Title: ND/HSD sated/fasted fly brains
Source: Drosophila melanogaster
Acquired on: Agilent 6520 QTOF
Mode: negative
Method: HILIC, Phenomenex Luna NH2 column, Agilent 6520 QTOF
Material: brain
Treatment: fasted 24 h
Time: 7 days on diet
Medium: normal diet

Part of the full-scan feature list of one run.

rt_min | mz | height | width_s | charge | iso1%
2.18 | 784.579 | 1.2e3 | 22 | - | -
2.18 | 858.586 | 1.1e3 | 16 | - | -
2.18 | 631.548 | 1.1e3 | 25 | - | -
2.18 | 545.451 | 1.0e3 | 9 | - | -
2.18 | 367.342 | 1.0e3 | 26 | - | -
2.18 | 352.320 | 9.4e2 | 18 | - | -
2.18 | 757.574 | 9.3e2 | 21 | - | -
2.18 | 306.207 | 9.1e2 | 16 | - | -
2.18 | 321.218 | 8.9e2 | 26 | - | -
2.18 | 578.558 | 7.9e2 | 17 | - | -
2.18 | 557.482 | 7.3e2 | 8 | - | -
2.18 | 399.250 | 7.3e2 | 57 | - | -
2.18 | 674.273 | 7.1e2 | 7 | - | -
2.18 | 645.453 | 6.7e2 | 10 | - | -
2.18 | 270.880 | 6.4e2 | 8 | - | -
2.19 | 758.565 | 1.7e3 | 12 | 1 | 49
2.19 | 391.255 | 1.5e3 | 13 | - | -
2.19 | 375.206 | 1.5e3 | 25 | - | -
2.19 | 388.274 | 1.2e3 | 27 | - | -
2.19 | 297.048 | 1.2e3 | 21 | - | -
2.19 | 359.208 | 8.5e2 | 11 | - | -
2.19 | 156.945 | 8.5e2 | 6 | - | -
2.19 | 368.236 | 8.0e2 | 17 | - | -
2.19 | 371.260 | 7.7e2 | 19 | - | -
2.19 | 786.566 | 7.5e2 | 16 | - | -
2.19 | 210.149 | 7.2e2 | 13 | - | -
2.19 | 446.200 | 6.8e2 | 26 | - | -
2.19 | 427.355 | 6.5e2 | 18 | - | -
2.21 | 756.561 | 2.0e3 | 19 | - | -
2.21 | 671.466 | 1.8e3 | 38 | - | -
2.21 | 856.569 | 9.1e2 | 20 | - | -
2.21 | 200.138 | 7.0e2 | 9 | - | -
2.21 | 368.317 | 6.6e2 | 16 | - | -
2.23 | 585.509 | 1.8e3 | 30 | - | -
2.23 | 350.301 | 1.0e3 | 18 | - | -
2.23 | 315.274 | 9.5e2 | 5 | - | -
2.23 | 299.260 | 9.1e2 | 20 | - | -
2.23 | 363.224 | 9.1e2 | 17 | - | -
2.23 | 351.241 | 7.9e2 | 14 | - | -
2.23 | 754.552 | 7.0e2 | 8 | - | -
2.23 | 224.028 | 7.0e2 | 24 | - | -
2.24 | 402.315 | 1.9e3 | 15 | - | -
2.24 | 415.297 | 1.4e3 | 6 | - | -
2.24 | 380.223 | 1.2e3 | 11 | - | -
2.24 | 158.125 | 7.2e2 | 38 | - | -
2.24 | 582.348 | 6.8e2 | 15 | - | -
2.24 | 187.115 | 6.8e2 | 17 | - | -
2.26 | 302.282 | 1.4e3 | 28 | - | -
2.26 | 414.295 | 7.6e2 | 12 | - | -
2.26 | 394.272 | 7.6e2 | 12 | - | -
2.26 | 334.304 | 7.1e2 | 15 | - | -
2.28 | 379.222 | 2.0e3 | 22 | - | -
2.28 | 370.257 | 1.9e3 | 18 | - | -
2.28 | 395.213 | 1.5e3 | 21 | - | -
2.28 | 324.228 | 1.4e3 | 16 | - | -
2.28 | 386.253 | 1.2e3 | 22 | - | -
2.28 | 654.584 | 9.4e2 | 11 | - | -
2.28 | 655.579 | 9.3e2 | 10 | - | -
2.28 | 315.268 | 8.7e2 | 12 | - | -
2.29 | 359.215 | 7.9e2 | 14 | - | -
2.31 | 168.963 | 1.0e3 | 29 | - | -
2.31 | 219.174 | 1.0e3 | 34 | - | -
2.31 | 358.291 | 8.5e2 | 10 | - | -
2.31 | 237.098 | 8.0e2 | 9 | - | -
2.34 | 123.012 | 1.6e3 | 25 | - | -
2.34 | 352.319 | 7.7e2 | 12 | - | -
2.38 | 368.237 | 6.7e2 | 11 | - | -
2.39 | 149.003 | 8.3e2 | 24 | - | -
2.41 | 346.215 | 2.0e3 | 19 | - | -
2.41 | 364.221 | 1.8e3 | 33 | - | -
2.41 | 334.235 | 1.6e3 | 35 | - | -
2.41 | 333.234 | 1.4e3 | 25 | - | -
2.41 | 366.231 | 1.1e3 | 28 | - | -
2.41 | 237.097 | 8.4e2 | 8 | - | -
2.41 | 299.029 | 7.9e2 | 9 | - | -
2.41 | 382.217 | 7.5e2 | 18 | - | -
2.43 | 409.207 | 1.1e3 | 14 | - | -
2.43 | 200.134 | 9.1e2 | 9 | - | -
2.43 | 201.127 | 6.7e2 | 14 | - | -
2.43 | 396.217 | 6.5e2 | 12 | - | -
2.44 | 362.209 | 1.9e3 | 30 | - | -
2.44 | 385.179 | 1.8e3 | 35 | 1 | 35
2.44 | 423.151 | 1.1e3 | 10 | - | -
2.44 | 181.134 | 1.1e3 | 17 | - | -
2.44 | 256.234 | 1.0e3 | 19 | - | -
2.44 | 351.248 | 9.4e2 | 17 | - | -
2.44 | 605.997 | 7.8e2 | 29 | - | -
2.44 | 309.298 | 7.3e2 | 11 | - | -
2.44 | 159.083 | 7.1e2 | 9 | - | -
2.44 | 309.224 | 6.5e2 | 14 | - | -
2.46 | 178.086 | 1.6e3 | 18 | - | -
2.46 | 380.216 | 1.5e3 | 20 | - | -
2.46 | 232.925 | 1.4e3 | 8 | - | -
2.46 | 120.038 | 1.3e3 | 15 | - | -
2.46 | 940.003 | 1.1e3 | 17 | - | -
2.46 | 564.347 | 7.6e2 | 13 | - | -
2.46 | 712.499 | 7.1e2 | 9 | - | -
2.48 | 1031.979 | 1.4e3 | 17 | - | -
2.48 | 866.006 | 9.1e2 | 21 | - | -
2.48 | 827.987 | 8.1e2 | 19 | - | -
